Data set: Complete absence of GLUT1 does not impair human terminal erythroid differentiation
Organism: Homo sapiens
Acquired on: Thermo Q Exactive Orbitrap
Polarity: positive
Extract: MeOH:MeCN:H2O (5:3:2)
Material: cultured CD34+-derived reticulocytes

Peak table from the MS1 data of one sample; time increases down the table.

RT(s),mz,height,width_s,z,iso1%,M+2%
54,176.0342,4.4e4,13,-,-,-
54,375.9959,4.4e4,14,-,-,-
54,681.1014,4.2e4,6,-,-,-
54,138.0186,3.8e4,13,-,-,-
54,268.0450,3.5e4,13,-,-,-
54,392.0399,3.0e4,11,-,-,-
54,188.5016,2.8e4,11,-,-,-
54,339.1032,2.8e4,9,-,-,-
54,152.0340,2.1e4,13,-,-,-
54,174.0397,2.0e4,12,-,-,-
54,145.1043,2.0e4,28,-,-,-
54,378.1326,1.8e4,4,-,-,-
54,473.9731,1.7e4,7,-,-,-
54,103.0395,1.7e4,10,-,-,-
54,410.9645,1.5e4,3,-,-,-
54,257.2474,1.3e4,3,-,-,-
54,159.0062,1.1e4,3,-,-,-
55,73.0657,1.6e5,58,-,-,-
55,240.0500,8.8e4,14,-,-,-
55,153.9977,8.2e4,10,-,-,-
55,380.1116,2.3e4,8,-,-,-
55,146.0811,2.2e4,25,-,-,-
55,220.0636,1.7e4,4,-,-,-
55,171.1379,1.5e4,47,-,-,-
55,139.0502,1.2e4,4,-,-,-
55,133.1053,4.3e4,9,-,-,-
55,209.0150,4.1e4,12,-,-,-
55,101.0238,3.5e4,10,-,-,-
55,349.0366,2.6e4,4,-,-,-
55,237.2211,1.7e4,52,-,-,-
56,333.5699,2.0e4,10,-,-,-
56,193.0399,1.5e4,7,-,-,-
56,137.0961,1.3e4,3,-,-,-
56,235.0745,1.6e4,5,-,-,-
56,155.9744,3.1e4,53,-,-,-
56,78.9990,1.5e4,7,-,-,-
56,142.9603,1.4e4,6,-,-,-
57,89.5074,2.5e5,41,-,-,-
57,70.0135,1.7e5,57,-,-,-
57,126.0551,2.3e4,60,-,-,-
57,285.9170,1.6e4,45,-,-,-
57,126.9555,1.1e4,3,-,-,-
57,197.0596,1.0e4,4,-,-,-
57,238.9276,9.5e3,3,-,-,-
57,188.1154,4.7e4,8,-,-,-
57,375.2232,2.0e4,6,-,-,-
57,210.9326,1.5e4,9,-,-,-
57,67.0552,1.3e4,44,-,-,-
58,97.9693,3.7e4,57,-,-,-
58,181.5319,2.4e4,12,-,-,-
58,237.0863,2.2e4,6,-,-,-
58,416.9992,1.5e4,10,-,-,-
58,251.1059,1.3e4,5,-,-,-
58,96.0450,1.3e4,47,-,-,-
58,404.1118,3.6e4,5,-,-,-
58,127.0755,2.4e4,28,-,-,-
58,279.6205,1.8e4,2,-,-,-
58,260.1967,1.6e4,5,-,-,-
58,606.0840,1.5e4,23,-,-,-
58,137.1325,1.3e4,44,-,-,-
59,204.0866,1.4e5,24,-,-,-
59,189.5207,6.0e4,12,-,-,-
59,294.1542,4.5e4,10,-,-,-
59,426.9912,2.5e4,18,-,-,-
59,150.0550,1.4e4,9,-,-,-
59,384.0033,1.4e4,4,-,-,-
59,71.0500,1.3e4,8,-,-,-
59,93.6025,1.1e4,4,-,-,-
59,101.0966,1.7e5,58,-,-,-
59,84.0815,1.4e5,60,-,-,-
59,630.0705,5.7e4,24,-,-,-
59,276.1438,3.1e4,10,-,-,-
59,180.5154,2.6e4,12,-,-,-
59,185.0419,2.5e4,13,-,-,-
59,159.1380,2.5e4,53,-,-,-
59,374.9881,2.1e4,11,-,-,-
59,225.0603,1.7e4,54,-,-,-
59,162.0583,1.5e4,7,-,-,-
59,424.1378,1.5e4,3,-,-,-
59,444.0312,1.4e4,21,-,-,-
59,420.9932,1.3e4,6,-,-,-
59,299.0133,1.3e4,4,-,-,-
59,197.5069,5.0e4,13,-,-,-
59,201.0287,2.5e4,11,-,-,-
59,410.1586,1.5e4,7,-,-,-
59,216.0867,1.4e4,5,-,-,-
59,82.0659,1.2e4,3,-,-,-
60,125.9643,1.8e4,48,-,-,-
60,233.1130,2.0e4,9,-,-,-
61,246.2063,3.1e5,9,1,14,-
61,218.1386,1.4e5,6,1,11,-
61,351.0407,5.2e4,5,-,-,-
61,186.0760,3.6e4,26,-,-,-
61,233.0918,2.7e4,7,-,-,-
61,281.0508,2.6e4,58,-,-,-
61,360.0239,2.3e4,5,-,-,-
61,172.0968,1.9e4,11,-,-,-
61,170.0812,1.7e4,9,-,-,-
61,125.0235,1.6e4,50,-,-,-
61,185.1536,1.3e4,48,-,-,-
